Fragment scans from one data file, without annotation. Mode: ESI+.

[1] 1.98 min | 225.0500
197.0585=100;206.8999=27;189.1643=21;189.1739=21;189.1814=20
189.1541=19;199.0386=19;123.0067=18;141.0687=14;189.1887=11
189.2002=11;104.9914=11;189.1357=11;198.0621=9;103.0533=9
165.0121=8;169.0638=8;107.9513=8;182.8032=8;160.1094=7
189.0656=7;107.8954=6;79.8896=6;51.0229=6;66.9326=6
210.7543=5;210.7578=5

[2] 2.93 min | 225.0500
197.0585=100;206.8998=27;189.1609=25;189.1773=23;189.1501=22
189.1712=22;104.9917=20;189.1873=19;123.0068=19;189.1362=15
141.0684=15;189.2015=12;198.0623=11;103.0532=10;169.0650=10
175.8059=9;189.1165=9;139.1520=8;189.2111=8;198.2350=7
126.9103=7;175.1602=7;101.0161=7;222.2746=6;77.9332=6
155.1361=6

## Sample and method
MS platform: LTQ Orbitrap
Study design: Reference polyphenol standards (flavonoids) were analysed by direct infusion nanoESI with multi-stage MSn fragmentation to build spectral trees. The aim is compound differentiation and annotation, not a biological comparison.
This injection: extract: 75% methanol with 0.1% formic acid; material: polyphenol standard compound; run type: standard
Title: MSn study of polyphenol standards
